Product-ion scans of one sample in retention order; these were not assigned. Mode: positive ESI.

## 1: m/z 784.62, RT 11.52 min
|Ion m/z|int|
|-----|-----|
|226.32|9|
|344.13|27|
|451.32|14|
|553.02|11|
|588.13|21|
|612.94|16|
|627.22|21|
|661.92|11|
|711.38|9|
|748.01|100|
|749.75|19|
|766.27|16|
|772.15|40|
|783.09|27|

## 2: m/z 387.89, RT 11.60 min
|Ion m/z|int|
|-----|-----|
|229.02|20|
|286.98|7|
|341.97|7|
|342.89|28|
|343.86|100|
|370.24|6|

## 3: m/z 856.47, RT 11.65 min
|Ion m/z|int|
|-----|-----|
|342.17|41|
|512.07|30|
|536.70|45|
|540.21|67|
|610.13|59|
|612.43|61|
|615.92|33|
|646.08|30|
|675.52|40|
|682.71|100|
|739.43|30|
|764.26|51|
|810.16|69|
|839.18|32|

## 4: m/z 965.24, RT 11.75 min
|Ion m/z|int|
|-----|-----|
|493.35|30|
|614.38|59|
|635.80|24|
|765.72|100|
|790.37|46|
|803.64|34|
|850.10|40|
|856.63|30|
|904.16|39|
|912.57|38|
|918.38|40|
|921.66|29|
|947.62|24|
|951.09|41|

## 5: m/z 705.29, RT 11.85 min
|Ion m/z|int|
|-----|-----|
|328.94|18|
|337.09|47|
|376.04|26|
|390.91|25|
|531.56|31|
|558.47|34|
|570.04|18|
|601.03|33|
|615.04|18|
|654.99|14|
|673.01|100|
|683.94|23|
|686.48|18|
|705.40|34|

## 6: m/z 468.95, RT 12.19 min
|Ion m/z|int|
|-----|-----|
|189.10|25|
|198.22|9|
|229.02|9|
|238.78|20|
|245.84|97|
|262.23|10|
|281.66|9|
|351.06|15|
|353.59|16|
|357.04|13|
|401.70|100|
|447.65|22|
|456.72|17|
|469.20|30|

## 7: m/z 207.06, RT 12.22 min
|Ion m/z|int|
|-----|-----|
|179.03|40|
|179.97|7|
|207.02|100|

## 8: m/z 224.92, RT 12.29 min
|Ion m/z|int|
|-----|-----|
|206.98|100|
|207.96|17|
|224.90|20|

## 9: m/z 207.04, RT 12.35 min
|Ion m/z|int|
|-----|-----|
|179.00|33|
|179.96|4|
|197.12|1|
|206.96|100|

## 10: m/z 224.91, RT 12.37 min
|Ion m/z|int|
|-----|-----|
|206.98|100|
|208.01|13|
|224.90|14|

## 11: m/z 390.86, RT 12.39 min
|Ion m/z|int|
|-----|-----|
|148.96|100|
|166.80|46|
|260.58|14|
|278.78|64|
|345.87|8|
|346.87|7|
|382.01|9|

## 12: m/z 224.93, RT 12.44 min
|Ion m/z|int|
|-----|-----|
|207.00|100|
|207.96|16|
|224.90|16|

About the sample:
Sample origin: Pseudomonas aeruginosa
Instrument: LCQ Advantage
Strain: PA14
Treatment: taurolithocholic acid (TLCA)
Dataset: Biofilm inhibitor taurolithocholic acid alters colony morphology, specialized metabolism, and virulence of Pseudomonas aeruginosa
